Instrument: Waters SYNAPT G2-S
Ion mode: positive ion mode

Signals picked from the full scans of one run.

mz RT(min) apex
191.117 3.38 2.9e3
192.101 3.40 3.5e3
266.138 3.40 2.9e3
165.102 3.50 5.2e3
807.169 3.50 3.0e3
243.101 3.55 3.1e3
147.044 3.56 5.0e3
149.059 3.56 2.9e3
110.060 3.68 4.6e3
180.100 3.68 3.6e3
158.117 3.70 4.7e5
271.059 3.72 1.0e4
447.090 3.74 1.1e4
280.165 3.74 4.4e3
150.077 3.80 1.0e4
282.119 3.82 7.9e3
132.102 3.82 5.2e3
257.080 3.83 4.1e3
120.081 3.85 4.6e3
196.073 3.95 3.6e3
206.044 3.97 1.2e4
301.211 3.97 9.2e3
287.196 4.00 1.6e4
182.058 4.00 9.8e3
144.102 4.02 1.1e6
166.084 4.02 8.3e3
285.075 4.04 9.1e3
461.106 4.04 6.6e3
148.133 4.04 3.2e3
255.065 4.08 6.7e4
431.096 4.08 6.6e4
118.086 4.22 4.7e4
202.118 4.24 7.9e3
126.091 4.24 3.3e3
148.133 4.24 3.2e3
104.107 4.27 1.3e4
240.109 4.29 3.7e3
220.118 4.31 6.8e3
181.061 4.31 4.9e3
330.059 4.31 4.1e3
171.076 4.31 3.5e3
206.102 4.34 4.0e3
112.075 4.34 3.1e3
376.050 4.35 2.8e4
240.159 4.35 3.4e3
126.022 4.37 6.7e4
501.064 4.37 3.5e4
251.036 4.37 3.0e4
626.078 4.37 3.0e4
751.092 4.37 2.9e4
195.112 4.37 1.9e4
688.584 4.37 9.5e3
813.600 4.37 9.4e3
108.011 4.37 9.3e3
751.593 4.37 4.8e3
176.164 4.39 5.4e4
773.075 4.39 4.3e3
140.070 4.40 3.0e4
171.149 4.40 2.8e3
257.080 4.42 7.1e3
137.071 4.44 2.9e5
132.102 4.49 3.7e4
332.330 4.49 3.2e4
211.107 4.49 4.9e3
158.117 4.49 4.5e3
260.149 4.54 3.1e3
109.076 4.56 1.5e4
230.186 4.56 8.5e3
126.102 4.56 7.9e3
138.055 4.60 4.0e5
229.154 4.60 2.7e4
360.361 4.60 2.1e4
160.097 4.60 6.9e3
127.039 4.60 4.7e3
142.122 4.62 1.3e4
226.154 4.62 4.3e3
209.128 4.62 3.2e3
176.010 4.64 2.3e4
132.021 4.64 1.1e4
182.058 4.64 3.8e3
267.110 4.66 3.1e3
201.933 4.67 1.2e4
225.970 4.67 5.5e3
176.875 4.67 3.3e3
593.840 4.69 6.6e3
691.816 4.71 1.2e4
122.071 4.71 1.1e4
144.048 4.71 9.2e3
265.111 4.71 4.1e3
482.117 4.84 3.5e3
332.893 4.87 3.1e5
234.917 4.87 2.1e5
136.940 4.87 1.8e5
336.890 4.87 6.7e3
434.867 4.87 4.4e3
528.846 4.89 4.0e5
626.823 4.89 3.5e5
430.870 4.89 1.0e5
822.777 4.89 7.1e4
724.800 4.89 4.3e4
630.820 4.89 3.0e4
532.843 4.89 2.2e4
826.774 4.89 1.1e4
728.797 4.89 5.4e3
299.910 4.96 9.2e3
378.981 4.96 6.2e3
495.863 4.96 5.4e3
397.886 4.96 5.3e3
176.875 4.96 3.6e3
595.838 4.96 3.3e3
201.933 4.98 2.3e4
756.808 4.98 3.0e3
364.903 5.03 1.3e4
198.052 5.03 8.7e3
160.097 5.04 3.5e3
332.330 5.08 2.1e4
360.361 5.08 1.3e4
204.123 5.11 1.4e4
230.124 5.14 1.2e4
257.080 5.14 6.9e3
188.103 5.14 6.2e3
471.067 5.14 5.5e3
229.154 5.14 4.6e3
427.135 5.14 3.5e3
361.365 5.14 3.5e3
144.102 5.14 3.1e3
174.123 5.16 5.0e4
130.086 5.16 2.9e3
248.149 5.18 3.2e3
126.022 5.19 1.2e4
185.960 5.24 4.7e3
316.981 5.24 3.1e3
284.971 5.28 8.6e3
202.969 5.28 4.2e3
530.979 5.30 7.3e3
448.977 5.30 6.7e3
694.985 5.30 4.1e3
612.982 5.30 4.1e3
776.988 5.31 4.6e3
268.998 5.36 2.6e5
843.017 5.36 1.5e5
104.992 5.36 1.4e5
761.014 5.36 1.2e5
679.011 5.36 1.2e5
597.008 5.36 1.0e5
802.015 5.36 7.0e3
843.519 5.36 4.1e3
515.006 5.38 2.6e5
186.995 5.38 2.2e5
433.003 5.38 2.0e5
351.000 5.38 2.4e4
174.050 5.38 1.5e4
338.055 5.38 1.3e4
584.063 5.38 7.8e3
502.060 5.38 4.5e3
830.072 5.38 4.2e3
666.066 5.38 4.1e3
748.069 5.38 3.9e3
834.512 5.41 4.6e3
160.034 5.41 3.1e3
169.986 5.43 1.4e5
333.991 5.43 1.0e5
579.999 5.43 9.3e4
644.992 5.43 6.7e4
316.982 5.43 4.6e4
251.989 5.43 4.5e4
398.984 5.43 4.5e4
497.996 5.43 4.4e4
662.002 5.43 2.9e4
826.009 5.43 2.9e4
744.004 5.43 2.7e4
726.995 5.43 2.3e4
480.987 5.43 2.2e4
808.999 5.43 1.9e4
415.993 5.43 1.8e4
126.022 5.43 3.4e3
321.115 5.44 4.7e3
233.050 5.48 1.0e4
428.188 5.48 9.2e3
450.170 5.48 3.9e3
195.023 5.48 2.9e3
211.069 5.50 3.7e3
277.089 5.53 7.0e3
204.134 5.62 1.3e4
411.162 5.68 4.9e3
427.136 5.68 3.1e3
363.008 5.71 5.4e3
347.035 5.71 3.9e3
127.039 5.73 2.3e4
325.053 5.73 1.1e4
270.181 5.73 5.3e3
303.071 5.73 5.2e3
149.021 5.73 3.8e3
341.027 5.73 3.2e3
123.055 5.75 3.6e3
311.160 5.76 1.3e4
285.155 5.78 7.0e3
240.123 5.80 4.1e3
245.161 5.85 9.1e3
211.069 5.88 5.9e3
130.050 5.88 3.1e3
271.140 5.90 3.6e4
198.087 5.90 6.8e3
110.071 5.90 3.6e3
143.081 5.95 2.3e5
165.063 5.95 7.1e3
281.149 5.95 4.5e3
101.071 5.95 3.8e3
215.139 5.95 3.5e3
207.113 5.96 1.1e4
160.108 5.98 7.5e3
229.155 6.02 1.6e4
241.154 6.02 8.6e3
338.086 6.05 1.1e5
162.055 6.05 4.4e4
376.042 6.05 5.9e3
360.068 6.05 5.3e3
285.155 6.05 3.5e3
184.037 6.05 3.5e3
190.118 6.08 3.3e3
271.140 6.15 3.5e4
261.123 6.22 2.9e3
189.087 6.23 3.4e3
124.087 6.32 6.6e3
170.092 6.32 6.1e3
325.088 6.32 2.9e3
162.113 6.34 3.3e5
103.039 6.34 1.7e4
102.091 6.34 5.2e3
132.077 6.39 1.0e5
152.057 6.42 2.9e3
168.051 6.48 6.4e3
290.149 6.48 3.9e3
189.087 6.50 4.2e3
144.102 6.52 4.2e3
297.144 6.57 1.2e6
192.102 6.57 3.3e4
253.154 6.57 1.4e4
255.133 6.57 1.0e4
210.112 6.57 8.5e3
194.117 6.57 4.7e3
164.070 6.57 3.6e3
279.133 6.57 3.3e3
126.055 6.57 3.0e3
447.091 6.59 8.4e3
271.060 6.59 3.7e3
118.061 6.59 3.6e3
190.118 6.59 3.2e3
146.092 6.64 6.5e4
128.082 6.64 4.0e3
241.154 6.66 6.4e3
129.066 6.66 5.4e3
344.206 6.66 4.4e3
592.296 6.67 3.6e3
346.221 6.69 3.3e3
367.148 6.71 3.1e3
365.105 6.72 3.8e4
226.107 6.72 2.4e4
176.103 6.72 1.5e4
229.154 6.75 1.1e5
381.078 6.75 2.5e4
127.039 6.75 5.2e3
145.049 6.75 4.9e3
163.060 6.75 3.1e3
244.128 6.82 3.2e3
301.150 6.84 8.8e3
284.171 6.84 7.2e3
295.128 6.86 8.3e3
313.138 6.86 5.2e3
231.170 6.89 3.1e4
160.108 6.91 6.3e3
217.129 6.92 5.4e4
200.103 6.92 3.5e3
127.050 6.96 6.7e3
259.092 6.98 5.4e3
171.113 6.98 4.2e3
146.117 6.99 1.9e4
203.139 7.04 7.0e3
130.086 7.04 4.6e3
526.174 7.04 3.1e3
288.227 7.06 7.0e3
176.128 7.07 8.5e3
169.060 7.07 5.0e3
160.133 7.16 1.4e5
101.059 7.16 1.2e4
340.186 7.16 5.0e3
170.092 7.18 1.7e4
407.183 7.18 3.5e3
281.149 7.19 1.0e4
252.143 7.19 4.1e3
294.144 7.21 1.1e4
311.159 7.23 3.8e3
296.160 7.23 3.1e3
259.164 7.24 5.9e3
217.154 7.29 3.4e4
325.112 7.29 6.7e3
145.049 7.31 5.1e3
258.109 7.32 3.2e4
104.107 7.32 1.2e4
168.076 7.38 6.1e3
189.123 7.39 1.1e4
129.102 7.39 4.5e3
163.060 7.39 4.0e3
274.091 7.41 3.5e3
311.159 7.43 4.0e3
342.154 7.44 7.4e3
267.134 7.50 2.0e6
172.096 7.50 7.0e3
130.086 7.50 6.5e3
223.144 7.50 5.2e3
126.091 7.50 5.0e3
225.123 7.50 3.3e3
318.190 7.56 1.0e4
365.104 7.58 2.1e4
381.078 7.58 1.5e4
266.159 7.58 8.0e3
353.134 7.58 3.4e3
229.118 7.66 3.8e4
182.081 7.66 3.3e4
132.065 7.66 3.8e3
262.128 7.68 6.4e3
361.171 7.68 3.6e3
289.150 7.71 9.9e3
196.097 7.73 2.4e4
304.175 7.76 5.2e4
156.102 7.76 5.2e3
422.143 7.80 5.8e3
392.133 7.83 2.2e4
334.185 7.83 6.8e3
487.199 7.84 2.9e3
382.076 7.90 1.5e4
289.150 7.90 1.3e4
206.045 7.90 7.7e3
283.041 7.90 4.7e3
248.113 7.93 2.1e4
256.082 7.93 5.7e3
422.195 7.93 3.3e3
189.087 7.96 4.3e3
328.139 7.96 4.2e3
266.123 7.98 4.6e3
334.186 8.00 6.9e3
382.076 8.03 1.9e4
486.196 8.03 1.2e4
206.045 8.03 1.0e4
305.076 8.05 3.9e3
241.129 8.07 1.5e4
343.161 8.07 4.0e3
286.139 8.10 1.8e4
332.170 8.10 4.9e3
255.064 8.13 4.7e3
314.123 8.15 1.4e4
121.064 8.15 4.0e3
138.091 8.15 3.9e3
437.238 8.15 3.4e3
212.053 8.16 6.6e3
413.238 8.16 3.5e3
290.159 8.18 5.7e4
130.050 8.18 5.8e3
231.097 8.18 4.7e3
196.060 8.18 2.8e3
210.112 8.20 9.9e3
255.134 8.22 1.0e5
192.102 8.22 3.4e3
319.160 8.27 3.3e3
284.043 8.28 8.3e3
356.133 8.28 6.1e3
266.033 8.28 4.1e3
302.053 8.28 3.1e3
227.113 8.30 5.7e3
276.144 8.32 9.2e4
262.128 8.32 3.3e4
175.071 8.32 1.3e4
157.060 8.32 5.2e3
259.139 8.36 4.8e3
267.133 8.38 1.4e4
334.185 8.40 6.8e3
384.150 8.43 3.2e3
223.119 8.43 3.0e3
176.066 8.45 1.0e4
252.072 8.47 6.9e3
259.128 8.48 2.0e4
213.123 8.48 8.4e3
365.173 8.50 5.4e4
178.071 8.50 9.2e3
114.055 8.50 5.4e3
160.060 8.50 4.4e3
453.124 8.52 3.3e4
303.154 8.52 7.0e3
304.151 8.52 2.9e3
277.093 8.55 4.1e3
297.144 8.57 1.3e5
245.112 8.57 8.1e3
254.102 8.57 4.7e3
144.065 8.57 3.1e3
306.154 8.59 1.4e4
473.177 8.59 6.6e3
361.365 8.59 5.9e3
226.107 8.59 5.5e3
183.065 8.59 4.7e3
313.139 8.59 4.1e3
